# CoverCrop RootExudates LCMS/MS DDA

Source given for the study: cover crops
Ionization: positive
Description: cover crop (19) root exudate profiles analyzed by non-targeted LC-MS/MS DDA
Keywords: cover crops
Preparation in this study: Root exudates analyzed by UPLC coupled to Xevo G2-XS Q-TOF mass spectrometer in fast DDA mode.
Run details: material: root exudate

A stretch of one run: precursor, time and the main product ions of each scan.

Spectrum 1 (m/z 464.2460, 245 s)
70.065, 337;
83.088, 314;
112.115, 438;
114.099, 314;
167.042, 370;
192.065, 303;
195.075, 269;
223.076, 348;
227.055, 236;
228.109, 483;
239.058, 269;
255.087, 225;
263.887, 236;
265.149, 269;
277.106, 640;
279.099, 281;
282.133, 326;
285.189, 225;
293.133, 303;
296.134, 416;
344.062, 269;
348.275, 472;
353.174, 449;
353.256, 247;
357.087, 225;
362.743, 292;
377.225, 326;
386.056, 236;
406.252, 258;
406.273, 864;
419.754, 359;
421.154, 269;
446.262, 999;
447.292, 943;
447.328, 258;
464.245, 964

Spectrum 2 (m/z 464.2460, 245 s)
112.113, 270;
125.024, 282;
142.048, 259;
157.133, 270;
185.072, 247;
189.043, 270;
197.096, 364;
212.021, 435;
212.997, 259;
222.135, 717;
234.087, 294;
237.101, 294;
250.078, 282;
259.052, 282;
280.131, 282;
280.990, 282;
294.148, 247;
297.186, 306;
326.204, 259;
337.992, 306;
338.215, 270;
345.123, 247;
350.230, 247;
354.127, 247;
356.190, 470;
361.756, 270;
363.046, 235;
363.237, 317;
366.203, 259;
390.919, 270;
392.225, 306;
406.272, 529;
408.208, 541;
423.048, 259;
446.251, 928;
446.272, 999

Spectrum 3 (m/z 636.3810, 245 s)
112.111, 382;
121.083, 367;
153.080, 294;
191.079, 382;
200.104, 294;
211.147, 265;
249.091, 485;
254.121, 279;
265.145, 367;
336.360, 323;
361.163, 999;
376.203, 411;
383.964, 397;
449.040, 279;
471.247, 353;
475.285, 426;
483.665, 309;
503.706, 382;
508.220, 294;
510.145, 294;
510.933, 338;
529.242, 411;
540.811, 265;
564.004, 279;
574.089, 367;
592.123, 265;
593.360, 279;
606.378, 764;
612.863, 265;
624.476, 265

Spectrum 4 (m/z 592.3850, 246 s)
87.044, 338;
169.061, 446;
187.110, 292;
207.109, 307;
217.118, 323;
245.066, 307;
307.190, 277;
314.110, 323;
327.093, 446;
327.914, 292;
349.125, 430;
356.887, 277;
374.669, 538;
382.854, 292;
417.212, 353;
448.253, 369;
454.790, 353;
461.301, 292;
468.138, 400;
469.912, 369;
474.808, 338;
481.550, 369;
492.364, 999;
493.346, 292;
496.275, 277;
521.259, 307;
539.209, 323;
550.359, 323;
566.869, 430;
574.264, 507;
575.358, 307;
583.780, 323;
584.784, 292;
590.594, 277

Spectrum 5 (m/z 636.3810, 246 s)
85.064, 446;
152.109, 468;
217.027, 510;
232.069, 531;
307.026, 510;
312.204, 446;
315.016, 489;
316.101, 446;
318.090, 999;
330.078, 935;
351.114, 744;
353.230, 404;
386.141, 659;
387.105, 786;
388.822, 637;
390.025, 425;
398.159, 468;
420.281, 404;
439.976, 446;
441.923, 404;
466.125, 404;
469.002, 425;
479.221, 425;
481.660, 468;
492.272, 978;
492.351, 425;
494.949, 489;
508.752, 425;
552.831, 404;
556.170, 531;
561.340, 404;
581.064, 956;
593.298, 765;
606.381, 999;
610.951, 468;
614.356, 425

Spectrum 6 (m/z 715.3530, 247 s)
151.049, 594;
221.047, 594;
232.164, 891;
373.362, 513;
397.153, 756;
403.158, 594;
433.046, 648;
443.972, 971;
446.785, 999;
448.166, 486;
448.780, 513;
508.858, 513;
517.329, 944;
524.100, 675;
525.415, 648;
528.094, 540;
539.382, 648;
551.996, 486;
571.935, 648;
575.662, 513;
580.121, 621;
588.918, 540;
589.227, 648;
609.535, 648;
617.235, 567;
629.028, 486;
644.177, 567;
668.885, 540;
670.216, 486;
693.294, 486;
697.200, 540;
697.412, 702;
698.276, 756;
699.329, 648

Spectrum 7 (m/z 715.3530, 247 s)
308.099, 420;
342.209, 999;
351.157, 508;
405.086, 350;
443.678, 315;
524.783, 350;
549.512, 508;
564.254, 420;
565.047, 385;
567.113, 333;
602.172, 315;
603.026, 438;
632.204, 350;
643.487, 368;
697.837, 315;
698.401, 333

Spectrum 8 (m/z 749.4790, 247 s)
209.974, 434;
224.890, 413;
275.058, 391;
324.192, 391;
335.172, 434;
364.150, 456;
455.214, 478;
471.189, 717;
472.676, 391;
474.241, 543;
502.088, 434;
506.018, 391;
513.759, 478;
531.122, 912;
531.205, 630;
545.141, 413;
551.316, 717;
577.975, 999;
597.335, 630;
636.000, 717;
640.138, 500;
650.711, 456;
655.638, 391;
671.315, 434;
675.971, 434;
703.245, 434;
704.516, 521;
706.219, 413;
708.173, 500;
711.344, 500;
714.304, 565;
717.816, 500;
720.797, 478;
730.353, 586;
744.378, 673

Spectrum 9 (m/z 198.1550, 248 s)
67.052, 50;
70.943, 66;
72.941, 97;
72.988, 97;
75.989, 61;
81.067, 108;
91.053, 55;
94.968, 188;
98.101, 58;
99.082, 58;
100.110, 50;
107.070, 50;
110.098, 58;
111.972, 52;
115.963, 55;
116.977, 999;
120.950, 108;
127.065, 77;
129.067, 55;
133.098, 50;
139.032, 69;
140.971, 52;
142.075, 88;
156.110, 110;
170.101, 55;
181.091, 124

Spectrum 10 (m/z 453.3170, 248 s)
56.054, 95;
114.093, 160;
130.042, 91;
144.068, 73;
183.119, 46;
187.079, 64;
199.004, 50;
208.072, 46;
209.164, 77;
209.175, 62;
210.163, 48;
212.139, 50;
227.174, 86;
227.183, 91;
228.157, 60;
261.140, 54;
263.915, 87;
269.107, 56;
278.086, 114;
291.102, 50;
318.175, 48;
322.250, 319;
325.196, 93;
332.768, 50;
339.138, 56;
340.115, 60;
340.255, 79;
341.284, 52;
344.002, 116;
346.192, 81;
355.010, 170;
408.028, 64;
435.335, 999;
436.272, 87;
436.327, 65;
436.348, 160

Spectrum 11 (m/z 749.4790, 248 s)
116.070, 91;
122.856, 48;
301.176, 54;
324.099, 54;
340.186, 83;
369.067, 70;
398.028, 54;
427.118, 54;
452.084, 48;
469.213, 164;
471.061, 143;
499.112, 51;
500.968, 83;
518.187, 51;
566.724, 83;
592.258, 62;
598.141, 56;
600.223, 89;
607.293, 54;
614.932, 54;
622.976, 56;
638.176, 56;
648.095, 48;
649.433, 48;
667.413, 70;
678.935, 48;
691.383, 62;
704.287, 73;
706.221, 54;
706.370, 48;
708.792, 56;
728.619, 67;
733.257, 137;
749.474, 999

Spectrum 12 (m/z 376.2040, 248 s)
81.029, 269;
108.082, 717;
109.067, 269;
112.040, 307;
135.040, 320;
139.053, 320;
152.081, 269;
154.053, 448;
162.057, 333;
173.064, 269;
173.136, 282;
190.150, 269;
191.103, 269;
192.964, 295;
194.102, 269;
199.968, 256;
229.092, 359;
235.134, 320;
245.104, 359;
260.094, 320;
273.178, 295;
275.947, 320;
276.129, 320;
276.186, 307;
282.111, 474;
282.227, 679;
286.184, 269;
294.163, 461;
294.199, 397;
296.344, 359;
305.181, 999;
309.268, 295;
333.949, 359;
344.214, 333;
358.231, 563;
370.116, 282

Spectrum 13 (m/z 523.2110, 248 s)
111.044, 799;
133.074, 885;
134.052, 599;
150.017, 599;
184.119, 827;
233.165, 685;
245.080, 685;
271.139, 599;
304.188, 514;
317.079, 542;
344.240, 713;
379.260, 542;
386.029, 599;
393.292, 970;
409.275, 771;
419.069, 628;
421.208, 999;
436.038, 599;
440.033, 542;
448.193, 970;
455.037, 599;
457.674, 599;
465.074, 885;
477.239, 713;
484.034, 542;
488.726, 571;
505.348, 771;
513.255, 799

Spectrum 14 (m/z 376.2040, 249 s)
70.072, 577;
98.993, 359;
99.995, 423;
110.045, 346;
112.113, 858;
118.042, 282;
126.051, 282;
126.058, 307;
144.061, 307;
145.036, 256;
183.125, 500;
192.187, 423;
201.044, 384;
207.075, 269;
232.132, 359;
237.049, 359;
244.214, 487;
255.021, 538;
259.144, 487;
259.765, 256;
260.741, 320;
275.058, 282;
276.122, 256;
294.836, 256;
296.160, 333;
301.722, 999;
305.232, 320;
316.165, 256;
319.118, 320;
323.267, 307;
324.093, 295;
331.123, 484;
331.136, 307;
340.216, 256;
359.657, 256;
376.207, 551

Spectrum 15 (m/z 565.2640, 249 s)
120.083, 396;
129.066, 358;
129.097, 377;
252.978, 415;
288.126, 452;
303.138, 377;
337.156, 999;
367.182, 659;
385.093, 339;
391.247, 434;
403.109, 339;
404.144, 358;
410.099, 434;
410.743, 415;
412.280, 415;
423.873, 471;
430.131, 339;
430.224, 527;
443.676, 527;
459.918, 434;
459.992, 358;
465.324, 452;
466.315, 490;
469.233, 396;
489.251, 546;
505.303, 339;
530.294, 377;
533.916, 396;
547.232, 546;
548.266, 697;
557.262, 415;
557.351, 377;
557.842, 377

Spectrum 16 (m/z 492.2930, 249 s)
108.060, 250;
118.090, 206;
199.108, 217;
207.106, 651;
229.096, 282;
231.840, 239;
237.003, 228;
243.115, 315;
246.114, 304;
246.145, 999;
256.097, 326;
266.182, 250;
267.963, 217;
271.053, 261;
272.955, 228;
281.118, 282;
311.106, 467;
330.018, 239;
336.231, 869;
336.246, 619;
337.233, 261;
339.022, 261;
339.178, 304;
348.238, 804;
365.145, 228;
372.107, 217;
403.147, 217;
404.183, 239;
407.295, 293;
427.273, 261;
429.266, 293;
449.312, 541;
449.324, 218;
455.185, 271;
464.191, 261;
484.186, 217

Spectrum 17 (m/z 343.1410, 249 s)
112.135, 639;
114.094, 414;
115.051, 526;
115.077, 357;
126.034, 376;
130.074, 357;
139.006, 357;
151.081, 376;
154.998, 376;
163.121, 470;
164.104, 376;
169.133, 414;
173.073, 999;
173.080, 470;
177.864, 414;
179.079, 357;
180.148, 940;
190.121, 489;
193.051, 451;
195.100, 451;
217.055, 376;
224.162, 583;
226.871, 376;
238.212, 489;
242.093, 526;
247.152, 451;
262.139, 414;
279.093, 432;
281.174, 470;
286.084, 376;
286.139, 489;
298.234, 470;
302.100, 489;
313.141, 545;
326.207, 940;
326.226, 865

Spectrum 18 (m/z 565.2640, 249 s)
133.104, 228;
143.107, 228;
170.147, 181;
187.129, 333;
197.125, 304;
208.120, 247;
241.108, 277;
241.117, 190;
293.012, 190;
308.998, 247;
311.189, 247;
351.083, 209;
354.248, 295;
354.981, 190;
366.296, 190;
369.086, 200;
381.195, 228;
397.031, 247;
409.049, 190;
413.129, 266;
426.022, 219;
437.860, 276;
437.979, 447;
447.251, 285;
465.287, 238;
465.322, 523;
466.320, 219;
472.710, 200;
493.201, 247;
501.247, 247;
507.311, 209;
521.338, 999;
532.146, 209;
534.250, 228;
536.745, 209;
556.324, 314

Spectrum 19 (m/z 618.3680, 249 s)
123.079, 575;
169.049, 545;
171.120, 636;
340.355, 726;
351.166, 606;
361.107, 545;
362.180, 636;
378.194, 545;
380.203, 606;
389.480, 696;
444.421, 575;
473.777, 818;
479.904, 726;
508.258, 939;
513.942, 696;
520.284, 545;
520.303, 606;
527.995, 939;
541.087, 545;
552.322, 636;
557.045, 545;
567.220, 696;
568.932, 636;
569.280, 818;
576.398, 575;
584.166, 575;
590.394, 575;
597.729, 696;
599.271, 666;
600.170, 999;
607.450, 757

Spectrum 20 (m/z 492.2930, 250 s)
114.098, 481;
127.075, 557;
133.099, 481;
150.128, 365;
151.051, 384;
177.975, 442;
222.155, 384;
228.016, 461;
231.107, 481;
237.911, 365;
249.120, 442;
266.107, 999;
267.103, 404;
281.048, 481;
300.147, 404;
307.110, 404;
312.225, 461;
322.069, 481;
322.117, 481;
336.216, 365;
337.230, 500;
340.267, 923;
343.209, 404;
346.178, 442;
348.227, 423;
358.143, 423;
387.674, 384;
393.208, 442;
407.322, 711;
409.768, 519;
429.140, 404;
456.285, 384;
457.773, 634;
474.306, 538

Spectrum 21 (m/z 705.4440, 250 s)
173.062, 182;
217.142, 236;
230.149, 182;
256.080, 227;
301.101, 182;
329.135, 164;
341.123, 173;
351.013, 164;
364.185, 182;
392.214, 173;
406.247, 245;
407.056, 218;
417.184, 191;
428.146, 599;
450.083, 218;
458.014, 254;
466.254, 200;
477.130, 209;
481.279, 254;
490.304, 372;
492.206, 173;
510.002, 227;
510.420, 999;
522.656, 263;
524.727, 318;
556.353, 272;
559.162, 200;
570.237, 182;
587.978, 209;
609.168, 182;
653.339, 527;
655.927, 191;
661.144, 254;
670.229, 173;
683.224, 191;
688.282, 182

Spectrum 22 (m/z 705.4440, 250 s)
130.963, 35;
239.138, 22;
343.159, 18;
365.081, 17;
397.055, 21;
411.166, 18;
437.683, 17;
443.210, 18;
451.754, 27;
504.887, 17;
509.129, 29;
510.522, 19;
553.954, 49;
565.081, 22;
597.155, 17;
606.268, 19;
606.858, 22;
623.138, 18;
640.016, 17;
649.164, 22;
676.357, 25;
705.451, 999

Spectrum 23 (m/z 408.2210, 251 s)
112.113, 365;
115.094, 428;
127.077, 349;
147.047, 333;
168.136, 365;
179.113, 793;
184.077, 301;
205.172, 301;
206.145, 349;
210.101, 349;
217.868, 397;
229.030, 539;
234.121, 317;
236.039, 444;
247.031, 999;
248.062, 397;
252.107, 634;
256.026, 301;
270.858, 381;
274.137, 333;
275.010, 523;
276.016, 397;
288.168, 317;
303.104, 349;
306.124, 333;
309.123, 333;
317.160, 476;
319.203, 349;
326.117, 317;
336.223, 317;
337.246, 317;
351.112, 333;
367.246, 365;
391.208, 853;
391.216, 378;
408.220, 317

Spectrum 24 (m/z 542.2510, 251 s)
58.965, 200;
133.090, 360;
211.064, 220;
217.160, 240;
224.105, 560;
228.164, 560;
246.112, 420;
254.191, 280;
255.174, 280;
255.949, 210;
293.069, 220;
296.164, 999;
309.182, 230;
331.144, 210;
340.094, 330;
351.243, 469;
362.220, 380;
362.254, 230;
367.265, 459;
368.260, 200;
395.460, 260;
396.707, 200;
419.768, 210;
428.163, 210;
434.114, 210;
434.484, 689;
439.135, 210;
443.317, 200;
453.012, 200;
479.067, 280;
479.177, 200;
481.352, 340;
497.227, 220;
507.159, 210;
525.371, 330;
525.393, 230

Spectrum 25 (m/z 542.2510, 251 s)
83.092, 603;
87.048, 358;
101.056, 339;
116.034, 415;
229.127, 792;
249.961, 622;
255.093, 471;
260.052, 358;
271.164, 452;
297.163, 434;
302.022, 434;
304.334, 490;
306.874, 396;
309.166, 415;
322.115, 490;
330.663, 697;
332.107, 396;
339.109, 490;
347.090, 396;
372.116, 377;
397.205, 999;
430.277, 396;
432.308, 396;
439.127, 565;
447.762, 452;
461.976, 452;
483.107, 396;
488.241, 528;
499.127, 942;
500.247, 377;
501.190, 528;
501.209, 377;
505.076, 434;
524.264, 358;
525.422, 584;
534.249, 415

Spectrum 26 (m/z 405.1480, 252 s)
112.109, 198;
179.112, 180;
192.102, 216;
194.098, 225;
199.138, 198;
202.156, 198;
210.153, 468;
215.087, 216;
216.109, 310;
216.117, 180;
226.090, 324;
229.174, 252;
233.121, 216;
235.151, 234;
245.108, 333;
251.099, 207;
252.087, 207;
261.045, 261;
262.140, 225;
263.128, 198;
273.087, 288;
273.170, 234;
277.974, 216;
290.136, 207;
295.090, 189;
307.151, 198;
314.213, 189;
318.682, 252;
319.138, 189;
344.272, 369;
345.119, 216;
347.166, 999;
347.187, 729;
356.097, 252;
361.151, 216;
392.466, 189

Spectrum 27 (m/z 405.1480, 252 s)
94.026, 85;
100.119, 103;
107.084, 81;
142.125, 210;
143.038, 77;
159.104, 177;
173.094, 96;
175.086, 280;
181.047, 85;
215.126, 103;
217.108, 81;
220.175, 100;
248.126, 88;
257.057, 158;
262.144, 88;
262.158, 107;
262.974, 166;
275.150, 77;
279.134, 125;
288.165, 199;
301.112, 229;
305.133, 111;
315.081, 85;
318.103, 103;
319.137, 140;
322.085, 85;
324.765, 96;
338.215, 92;
343.213, 203;
347.167, 999;
348.168, 155;
360.256, 81;
373.186, 88;
387.177, 140;
388.121, 118;
390.200, 81

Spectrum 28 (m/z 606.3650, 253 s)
73.030, 142;
112.113, 182;
125.061, 142;
151.094, 150;
259.113, 182;
295.136, 229;
297.098, 166;
310.128, 158;
405.801, 285;
409.779, 174;
423.713, 190;
433.249, 166;
456.222, 150;
463.185, 166;
480.129, 245;
487.030, 206;
490.299, 174;
492.341, 166;
492.356, 199;
503.055, 150;
504.238, 158;
505.136, 150;
514.227, 467;
519.982, 293;
529.997, 190;
539.778, 229;
548.098, 174;
550.399, 166;
550.778, 158;
555.330, 158;
562.235, 190;
565.098, 150;
570.302, 293;
577.185, 190;
589.255, 206;
606.359, 999

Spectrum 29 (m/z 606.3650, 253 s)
112.109, 412;
167.001, 456;
181.092, 738;
205.055, 630;
227.151, 934;
259.006, 651;
261.058, 673;
269.077, 456;
286.131, 456;
315.031, 586;
325.061, 434;
326.075, 412;
349.058, 521;
390.944, 673;
397.170, 630;
407.048, 543;
411.237, 456;
414.178, 999;
420.163, 608;
422.123, 651;
425.410, 717;
427.096, 651;
460.741, 608;
468.150, 651;
470.953, 478;
488.124, 565;
502.853, 825;
511.583, 760;
523.281, 478;
531.283, 434;
554.202, 434;
554.274, 434;
568.356, 565;
592.246, 868;
598.259, 434;
606.358, 910

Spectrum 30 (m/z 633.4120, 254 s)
112.111, 365;
120.078, 286;
125.993, 412;
152.041, 428;
259.076, 301;
276.191, 476;
280.024, 317;
289.027, 999;
291.100, 539;
317.218, 286;
368.069, 317;
370.166, 333;
389.013, 286;
401.227, 317;
407.814, 286;
427.791, 381;
441.108, 286;
447.529, 428;
477.256, 349;
490.254, 444;
507.290, 571;
516.926, 317;
524.796, 524;
548.681, 317;
552.116, 444;
574.635, 333;
598.419, 301;
616.355, 333

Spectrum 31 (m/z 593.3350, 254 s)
129.104, 67;
142.096, 63;
152.036, 73;
211.069, 60;
213.165, 143;
241.075, 82;
280.803, 108;
295.018, 105;
307.128, 60;
325.004, 60;
335.133, 105;
386.990, 70;
413.156, 60;
425.947, 70;
433.023, 63;
435.658, 79;
440.161, 63;
441.250, 92;
446.148, 155;
449.231, 60;
465.273, 114;
484.220, 67;
502.237, 63;
515.355, 63;
517.272, 76;
525.284, 999;
526.271, 114;
526.289, 98;
535.189, 89;
547.271, 128;
547.283, 220;
549.385, 120;
555.858, 225;
564.278, 193;
575.303, 79;
593.331, 290

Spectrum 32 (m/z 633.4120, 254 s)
125.019, 375;
133.088, 321;
149.093, 375;
202.103, 339;
231.046, 714;
244.156, 392;
260.197, 375;
271.149, 589;
351.053, 339;
355.154, 428;
370.929, 606;
375.122, 410;
395.055, 606;
423.175, 321;
429.750, 357;
429.920, 339;
432.993, 357;
435.081, 321;
440.959, 482;
471.124, 410;
475.758, 357;
493.530, 660;
498.711, 321;
507.277, 928;
514.110, 571;
547.705, 339;
547.855, 517;
551.899, 321;
552.244, 339;
561.263, 874;
589.326, 999;
599.216, 339;
611.318, 428

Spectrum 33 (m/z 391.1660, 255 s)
204.988, 53;
213.194, 51;
333.190, 999;
334.192, 127

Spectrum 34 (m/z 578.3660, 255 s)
116.110, 322;
120.083, 525;
127.075, 508;
135.044, 305;
137.079, 406;
149.019, 339;
163.069, 406;
215.124, 677;
224.122, 356;
235.071, 610;
262.161, 339;
263.104, 813;
272.077, 406;
275.159, 356;
290.098, 339;
307.108, 491;
310.071, 373;
311.197, 610;
316.159, 762;
331.111, 373;
339.869, 440;
348.106, 508;
363.188, 457;
369.285, 322;
375.005, 339;
411.116, 457;
445.203, 322;
450.311, 356;
502.026, 559;
505.238, 356;
517.099, 779;
533.211, 610;
533.292, 322;
539.137, 406;
560.264, 373;
578.360, 999

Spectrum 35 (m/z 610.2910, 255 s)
256.070, 428;
268.013, 619;
270.090, 595;
281.038, 524;
300.152, 476;
303.828, 476;
321.673, 476;
325.148, 785;
339.124, 524;
339.281, 476;
341.172, 452;
354.271, 666;
355.086, 524;
358.678, 428;
414.093, 619;
420.078, 500;
430.973, 452;
447.193, 571;
466.302, 452;
469.298, 476;
482.851, 476;
484.001, 500;
484.746, 452;
489.493, 999;
491.122, 547;
529.183, 738;
565.116, 714;
570.196, 452;
574.190, 452;
585.708, 571;
592.238, 714;
592.332, 428;
593.260, 500;
602.244, 500;
604.192, 428

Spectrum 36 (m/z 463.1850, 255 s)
70.070, 634;
114.086, 317;
127.075, 952;
139.051, 365;
139.918, 444;
145.074, 317;
192.162, 999;
218.871, 428;
219.083, 428;
230.120, 365;
231.052, 491;
247.983, 365;
253.141, 396;
259.982, 476;
279.207, 650;
283.924, 317;
291.159, 333;
306.121, 333;
311.351, 809;
320.073, 381;
325.000, 396;
331.157, 412;
334.247, 714;
342.136, 476;
343.205, 381;
343.924, 381;
361.117, 333;
364.150, 333;
366.761, 476;
376.237, 317;
383.253, 381;
401.223, 539;
405.174, 349;
419.126, 381;
420.284, 428;
446.312, 603

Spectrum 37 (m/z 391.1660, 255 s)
204.981, 150;
333.189, 999;
334.199, 173

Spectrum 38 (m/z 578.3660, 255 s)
103.039, 627;
145.048, 884;
145.057, 602;
147.040, 441;
177.053, 441;
181.032, 627;
237.772, 441;
281.130, 999;
290.131, 650;
301.082, 418;
311.186, 464;
312.962, 418;
313.899, 418;
315.116, 511;
319.070, 418;
327.061, 604;
327.141, 418;
334.891, 766;
353.933, 464;
365.289, 581;
371.078, 557;
375.992, 488;
378.223, 418;
390.203, 511;
411.112, 534;
417.212, 534;
438.198, 488;
455.301, 488;
462.805, 627;
472.890, 557;
498.130, 441;
518.248, 488;
539.744, 511;
557.332, 464;
560.367, 743;
561.111, 441

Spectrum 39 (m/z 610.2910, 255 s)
193.065, 345;
221.098, 490;
241.118, 345;
282.050, 381;
293.146, 399;
296.016, 672;
315.112, 490;
323.103, 490;
332.964, 345;
333.121, 381;
339.834, 545;
356.875, 472;
365.131, 908;
383.197, 363;
387.238, 508;
388.988, 399;
393.183, 363;
410.506, 635;
411.996, 999;
419.208, 345;
420.017, 345;
420.185, 490;
449.315, 436;
450.815, 454;
460.253, 890;
462.151, 436;
472.490, 345;
479.083, 545;
481.336, 436;
495.146, 436;
500.355, 363;
514.848, 526;
518.047, 363;
532.109, 545;
567.759, 472;
571.367, 363

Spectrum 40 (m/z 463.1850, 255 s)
83.082, 67;
96.083, 113;
132.034, 87;
135.084, 90;
138.121, 83;
174.994, 73;
179.988, 93;
193.080, 90;
220.020, 70;
229.098, 73;
245.135, 73;
269.133, 87;
275.112, 67;
295.001, 77;
304.125, 70;
308.066, 173;
314.098, 73;
318.211, 67;
322.104, 93;
323.190, 150;
328.225, 73;
355.080, 107;
367.829, 80;
376.212, 100;
377.123, 67;
381.159, 73;
385.953, 80;
402.192, 123;
405.164, 73;
405.180, 103;
423.345, 83;
446.204, 83;
446.300, 77;
447.988, 70;
450.334, 67;
463.188, 999
